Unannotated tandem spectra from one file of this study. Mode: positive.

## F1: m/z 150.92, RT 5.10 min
strong (>30%): 132.85
medium (5-30%): 103.89 109.88 133.86
weak (<5%): 139.33 127.83 131.84 80.83

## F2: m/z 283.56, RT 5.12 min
strong (>30%): 192.20
medium (5-30%): 273.75 273.11 193.01 265.03 149.94
weak (<5%): 166.11 264.14 218.96 266.18

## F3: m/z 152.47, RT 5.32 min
strong (>30%): 134.86 133.91 110.87 139.55
medium (5-30%): 128.84 105.81 140.27 130.86 80.84 109.86 143.15 142.41 108.91
weak (<5%): 131.48 83.87 123.79 107.89 70.90

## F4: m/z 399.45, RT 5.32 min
strong (>30%): 250.05 382.04 298.02 381.20
medium (5-30%): 380.13 286.22 206.96 389.22 390.05 269.96
weak (<5%): 284.13 230.02 283.03 268.17 383.11 266.95 354.19 339.07

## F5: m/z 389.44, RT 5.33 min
strong (>30%): 380.56 324.60 367.70 381.39
medium (5-30%): 365.97 358.15 316.78 260.97 360.05 360.60 330.35 326.10 352.57 308.75 368.43 376.15 235.36 276.59

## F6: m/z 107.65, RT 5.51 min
strong (>30%): 92.34 93.03 97.32 97.88 103.41 91.83 102.21 95.41 98.51 78.93 96.24 85.86 82.94 79.95 101.23 94.10
medium (5-30%): 94.89 88.80

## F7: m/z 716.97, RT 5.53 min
strong (>30%): 319.18 597.34 397.23 515.38 401.25
medium (5-30%): 598.30 398.23 516.35 320.19 402.26
weak (<5%): 399.26 599.39 283.08 383.33 403.21 284.09 517.34 519.40

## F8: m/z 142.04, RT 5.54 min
strong (>30%): 96.91
medium (5-30%): 74.85 100.84 95.89 73.94
weak (<5%): 123.85 124.96 130.12

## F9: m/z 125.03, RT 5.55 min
strong (>30%): 96.97 83.80
medium (5-30%): 95.74 82.92 79.95 78.96 67.99
weak (<5%): 94.92 106.00 106.89

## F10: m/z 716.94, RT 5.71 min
strong (>30%): 597.37 319.18 397.27 515.35 401.23
medium (5-30%): 598.38 398.26 516.37 320.23 402.25
weak (<5%): 596.83 284.22 283.06 599.42 519.33 517.38 399.28 484.34

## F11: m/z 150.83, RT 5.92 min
strong (>30%): 132.89 103.91
medium (5-30%): 109.82 139.21 133.86 127.87
weak (<5%): 131.95 130.30

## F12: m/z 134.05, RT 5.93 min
strong (>30%): 86.81 104.87 84.85
medium (5-30%): 60.78 74.78 88.82
weak (<5%): 87.74 114.81 56.90 105.81 90.96

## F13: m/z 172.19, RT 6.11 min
strong (>30%): 152.91
medium (5-30%): 153.90 159.67 154.95 125.88 126.98 129.96
weak (<5%): 151.98 84.83 99.82 143.02 158.49 128.94 125.00 113.93

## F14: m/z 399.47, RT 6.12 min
strong (>30%): 250.03 298.04
medium (5-30%): 381.99 381.11 380.30
weak (<5%): 263.99 286.13 136.04 383.06 390.02 251.00 284.08 308.98 268.19 187.09 339.08 301.05 269.89

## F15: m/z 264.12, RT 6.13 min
strong (>30%): 101.86
medium (5-30%): 96.92 246.91 145.11 237.23 151.00
weak (<5%): 132.33 116.78 222.14

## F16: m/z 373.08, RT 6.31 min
strong (>30%): 319.20 191.93 255.09
medium (5-30%): 320.22 355.16 254.09 282.03 117.95 257.01 354.16 118.91 256.12 356.14 282.55 283.24 343.29
weak (<5%): 192.92 364.22

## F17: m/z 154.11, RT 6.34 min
strong (>30%): 134.93
medium (5-30%): 124.97 98.15 135.95 108.93
weak (<5%): 107.14 111.02 82.89 93.06 99.71 126.71 108.11 125.99

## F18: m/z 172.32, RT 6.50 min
strong (>30%): 152.88 153.93
medium (5-30%): 154.89 124.95 127.01 163.57 129.87 99.97 159.86 84.83 125.99 128.96
weak (<5%): 127.90 111.73 158.32 143.98 142.93 162.62

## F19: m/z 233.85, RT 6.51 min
strong (>30%): 165.96 207.03 162.00 109.90
medium (5-30%): 217.00 189.97 137.87 69.83
weak (<5%): 214.97 205.06 190.99 216.02 217.96

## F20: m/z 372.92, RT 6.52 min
strong (>30%): 319.17 191.95 255.12
medium (5-30%): 320.13 254.15 282.02 355.17 281.38 118.07 354.12 356.28 282.60 256.13 253.05 257.05 118.94 363.57
weak (<5%): 343.22

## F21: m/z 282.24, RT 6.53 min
strong (>30%): 192.05 272.92
medium (5-30%): 199.94 166.07 273.68 192.62 200.55
weak (<5%): 161.06 219.12 252.74 263.60

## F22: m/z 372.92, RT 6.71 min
strong (>30%): 191.90 319.19 255.09 282.20
medium (5-30%): 254.11 355.12 320.28 281.58 354.10 117.96 257.08 356.11 118.89
weak (<5%): 343.21 362.69 328.11 256.18 312.01

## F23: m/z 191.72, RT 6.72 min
strong (>30%): 173.88 182.91 172.96
medium (5-30%): 161.97 174.89 170.56 179.31 183.57 151.90 118.00 147.06 149.91 167.83 122.82 164.08
weak (<5%): 158.90 161.04 181.84

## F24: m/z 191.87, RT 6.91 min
strong (>30%): 182.91 173.90 172.95 161.93
medium (5-30%): 174.90 162.67 181.93 183.55 122.77 179.20 154.96
weak (<5%): 160.86 146.94 145.86 165.97 148.12 179.98 150.03

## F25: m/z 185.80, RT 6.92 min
strong (>30%): 166.91 167.86
medium (5-30%): 168.94
weak (<5%): 104.91 157.99 173.26

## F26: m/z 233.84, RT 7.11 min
strong (>30%): 165.95 207.07 161.97 109.86
medium (5-30%): 189.99 217.04 137.94 69.77
weak (<5%): 191.14 218.00 214.98 216.00 205.14

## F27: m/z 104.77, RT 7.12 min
strong (>30%): 86.84 85.83
medium (5-30%): 59.84 57.82
weak (<5%): 87.82 92.24

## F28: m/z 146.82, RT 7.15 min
strong (>30%): 118.01
medium (5-30%): 119.17 129.05 86.00 99.87

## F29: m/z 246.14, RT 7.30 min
strong (>30%): 228.05 180.98 227.00 216.98 199.98 229.03 119.96 169.38
medium (5-30%): 128.98 155.90 200.93 212.22 184.95 174.99 219.05 83.84 186.00 217.97

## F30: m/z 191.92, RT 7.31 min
strong (>30%): 173.91 182.95 172.93
medium (5-30%): 161.95 174.93 181.93 160.74 183.65 146.98 149.93 170.50
weak (<5%): 117.84 122.84 148.10 179.18 144.96 191.87 166.06

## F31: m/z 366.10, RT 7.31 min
strong (>30%): 203.00 319.13
medium (5-30%): 306.01 305.06 347.11 348.10 275.06 320.19
weak (<5%): 203.96 251.03 245.89 356.34 349.09 276.04

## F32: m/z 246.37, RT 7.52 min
strong (>30%): 228.03 229.04 181.03 227.06 216.99 199.97 128.98 169.37 200.88
medium (5-30%): 119.99 171.03 117.89 184.99 174.98 83.84 219.04 186.00 236.36

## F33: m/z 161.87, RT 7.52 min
strong (>30%): 59.85 102.87 142.89 143.90 129.99 132.91
medium (5-30%): 101.92 114.93 151.41 89.87 117.94 134.92 144.97 152.57 83.84 151.96 149.18
weak (<5%): 84.76

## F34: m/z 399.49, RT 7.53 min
strong (>30%): 250.06 298.07
medium (5-30%): 382.10 381.11 380.15 286.07
weak (<5%): 264.00 383.19 390.50 284.05 135.92 389.59 268.17 338.99 267.03 187.12 251.02 285.07

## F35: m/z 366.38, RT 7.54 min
strong (>30%): 202.97 319.18
medium (5-30%): 306.01 305.10 348.13 204.03 347.17 251.02
weak (<5%): 275.05 349.11 245.97 320.15 275.98 185.00

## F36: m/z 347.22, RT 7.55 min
strong (>30%): 330.11 329.18 319.85 317.12 303.72 184.90 306.14 304.29 268.08 311.75 286.94
medium (5-30%): 301.36 221.12 280.87 303.12 168.10 197.92 302.08

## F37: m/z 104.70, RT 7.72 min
strong (>30%): 86.83 85.81
medium (5-30%): 59.83 57.85
weak (<5%): 87.82 92.25

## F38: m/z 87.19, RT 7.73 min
strong (>30%): 68.79 69.84
medium (5-30%): 67.97
weak (<5%): 83.96

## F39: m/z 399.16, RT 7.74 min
strong (>30%): 249.98 380.18 298.05 382.00
medium (5-30%): 381.13 286.10 390.06 284.02 283.01 267.96 206.99
weak (<5%): 339.01 355.28 270.05 267.07 389.18 354.27 250.96

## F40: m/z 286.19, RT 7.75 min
strong (>30%): 268.05 269.26
medium (5-30%): 251.11 244.05 239.94 190.47 157.03 241.19 139.99 252.14 267.10
weak (<5%): 239.23 112.05 213.05 262.59 226.23 153.77

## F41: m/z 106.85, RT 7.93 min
strong (>30%): 59.91 94.41
medium (5-30%): 103.41 91.80 87.83 96.86 93.34 97.59 88.86 100.81 85.41 95.15 79.02
weak (<5%): 82.92 102.65 92.51 58.92 83.96

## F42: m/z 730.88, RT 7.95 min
strong (>30%): 319.23 611.31 411.23 529.35 401.21
medium (5-30%): 612.39 412.26 530.38 519.33 320.26 402.21
weak (<5%): 520.33 613.41 413.35 284.19 283.15 531.41 712.50

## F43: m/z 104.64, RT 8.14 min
strong (>30%): 86.85 85.84
medium (5-30%): 59.84 57.81
weak (<5%): 87.92 92.20

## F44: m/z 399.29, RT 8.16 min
strong (>30%): 250.06 298.03 382.04 380.19 381.16
medium (5-30%): 286.09 284.11 268.08 354.21 389.78 264.11 383.02 267.03
weak (<5%): 207.05 301.12 390.50 285.11 389.21

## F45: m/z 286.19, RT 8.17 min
strong (>30%): 268.14 269.16 252.14
medium (5-30%): 157.17 242.11 226.17 188.15 229.10 228.13 243.33 242.80 170.89 151.80 153.93 240.15 156.03 251.17 112.08

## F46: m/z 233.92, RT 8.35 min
strong (>30%): 165.96 207.04 162.00 109.90
medium (5-30%): 217.04 189.98 137.91 69.88
weak (<5%): 190.99 218.05 215.06

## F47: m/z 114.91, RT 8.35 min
strong (>30%): 85.86 69.84
medium (5-30%): 96.90 86.86
weak (<5%): 95.96 97.83

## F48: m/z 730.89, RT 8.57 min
strong (>30%): 611.34 319.17 411.25 529.37 401.27
medium (5-30%): 612.36 412.28 530.44 320.18 519.32 402.33 520.38
weak (<5%): 613.40 284.32 283.14 712.37 531.46 413.38

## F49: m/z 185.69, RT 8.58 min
strong (>30%): 166.95 167.90
medium (5-30%): 168.96
weak (<5%): 104.83 157.92 175.47 173.23 176.02

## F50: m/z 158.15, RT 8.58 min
strong (>30%): 73.96 114.03 69.91 112.94
medium (5-30%): 100.05 158.15 139.07 130.37 110.98 72.13 111.96 57.96 97.91 86.11 129.01
weak (<5%): 134.08 154.99 143.71

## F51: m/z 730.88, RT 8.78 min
strong (>30%): 319.19 611.34 411.22 529.45 401.20
medium (5-30%): 612.34 412.22 519.36 320.21 530.46 402.23 613.40 520.36
weak (<5%): 711.29 712.44 305.11 413.36 284.13

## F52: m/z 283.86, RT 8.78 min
strong (>30%): 192.73 273.59
medium (5-30%): 274.25 192.04 265.01 266.03 165.93 218.84 193.59
weak (<5%): 150.92 267.07 183.03

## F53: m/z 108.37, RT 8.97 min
strong (>30%): 81.00 79.92 96.63 90.90
medium (5-30%): 98.56 95.08 82.09 84.86 93.28 67.08 97.54 102.76 94.14 87.50 95.82
weak (<5%): 105.91 64.82 104.73

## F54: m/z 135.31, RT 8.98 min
strong (>30%): 118.87
medium (5-30%): 123.85 85.87 87.97 125.38 107.02 132.69 86.90 90.90 105.93 88.81 115.78
weak (<5%): 123.02 116.79 117.88 114.95 113.74 126.01

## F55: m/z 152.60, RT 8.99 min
strong (>30%): 134.89 133.91 110.85
medium (5-30%): 105.82 139.54 128.85 140.24 109.87 131.41 107.88 130.78 143.47
weak (<5%): 124.03 108.90 83.95 129.89 122.10 142.85

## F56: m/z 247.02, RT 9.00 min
strong (>30%): 229.05 117.95 228.07 169.63 175.01 219.07 230.06
medium (5-30%): 201.03 212.04 83.85 217.94 128.96 171.04 199.96 202.05 212.59 115.94 133.01

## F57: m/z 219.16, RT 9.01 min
strong (>30%): 109.85 202.14 174.15 69.93
medium (5-30%): 139.08 150.09 203.20 121.89 173.23 70.85 201.07 119.73 125.10 121.01 84.02 191.18 158.09 163.98

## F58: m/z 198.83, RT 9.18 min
strong (>30%): 179.95 180.92 154.00
medium (5-30%): 162.86 137.92 155.00 152.97
weak (<5%): 170.05 181.93 144.94 151.98

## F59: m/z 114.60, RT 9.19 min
strong (>30%): 85.83 69.87
medium (5-30%): 96.86 86.88
weak (<5%): 95.89 97.93

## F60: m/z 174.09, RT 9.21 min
strong (>30%): 160.45 159.02 149.97 138.01 134.90 165.38
medium (5-30%): 164.88 72.94 164.00 115.04 84.09 143.58 144.51 129.89
weak (<5%): 172.46

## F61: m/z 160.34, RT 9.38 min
strong (>30%): 112.92
medium (5-30%): 116.89 131.96 113.91 114.84 100.88 59.84 99.82 98.89 141.92
weak (<5%): 115.91 117.99 141.02 151.26 147.73 142.84 150.51 111.96

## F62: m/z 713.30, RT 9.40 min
strong (>30%): 319.21 395.27 595.33 513.34 401.25 385.30
medium (5-30%): 303.21 695.36 694.33 396.31 596.33 593.31 668.31 514.45 497.07 320.16 669.19 696.34

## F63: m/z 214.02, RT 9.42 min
strong (>30%): 115.92 184.99
medium (5-30%): 195.78 70.17 117.01 170.92
weak (<5%): 83.93

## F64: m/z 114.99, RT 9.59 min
strong (>30%): 85.82 69.84
medium (5-30%): 96.88 86.88
weak (<5%): 95.93 97.97

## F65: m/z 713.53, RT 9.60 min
strong (>30%): 395.19 319.23 595.32 401.20 513.36 385.23
medium (5-30%): 695.34 303.28 596.34 514.37 396.24 696.33 320.21 669.30 402.17 668.26 386.16 597.30

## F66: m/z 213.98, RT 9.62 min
strong (>30%): 194.91 195.93 196.96
medium (5-30%): 192.41 154.97 167.98 185.03 167.02 115.94 122.94
weak (<5%): 153.98 186.00 151.97 171.92 201.42 168.94 69.86 169.95

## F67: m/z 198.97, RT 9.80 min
strong (>30%): 179.97 180.96 153.98
medium (5-30%): 162.84 137.93 154.98 153.00 182.05
weak (<5%): 169.94 104.92 151.95 108.92 155.95

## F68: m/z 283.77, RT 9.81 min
strong (>30%): 192.72 273.49
medium (5-30%): 192.01 274.11 265.13 165.94 266.13 218.96 193.58
weak (<5%): 274.61 151.12 264.53 154.06 238.01 237.02

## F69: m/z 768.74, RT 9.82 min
strong (>30%): 650.31 751.40 568.40 750.52 668.36 667.38 651.36
medium (5-30%): 733.45 649.42 622.37 454.17 752.41 567.50 749.44 569.35 554.30 652.35 468.32

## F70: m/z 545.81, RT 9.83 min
strong (>30%): 319.21 227.09 345.24 427.19 401.19 527.27 200.99
medium (5-30%): 528.28 526.24 385.20 303.20 426.31 361.25 365.01 320.30 399.02 425.23 529.18

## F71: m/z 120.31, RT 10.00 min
strong (>30%): 73.87 101.87
medium (5-30%): 58.82 72.87 92.95 71.82 59.84 57.80 107.76 102.90
weak (<5%): 116.62 90.83 93.88

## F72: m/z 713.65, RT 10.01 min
strong (>30%): 319.21 595.33 395.21 401.27 513.37
medium (5-30%): 596.33 385.25 303.15 514.37 695.26 396.32 320.30 694.22 696.38 402.21 497.28 386.33 669.22

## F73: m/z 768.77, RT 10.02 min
strong (>30%): 650.32 751.36 568.35 750.45 651.34 668.34 667.45 752.37
medium (5-30%): 569.35 733.41 652.38 567.56 649.35 622.40 554.27 454.17 749.51 669.33

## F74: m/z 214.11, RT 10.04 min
strong (>30%): 115.97 69.95 185.18
medium (5-30%): 195.83 129.08

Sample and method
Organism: Streptomyces coelicolor
Mass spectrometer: LTQ FT
Preparation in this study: nanoDESI-MS directly from colonies on agar; polar and non-polar extraction solvents; LTQ FT instrument.
Time: day 2
Treatment: untreated control
Material: colony on agar
Method: nanoDESI-MS polar
Title: Streptomyces coelicolor vs. bacterial signaling molecules
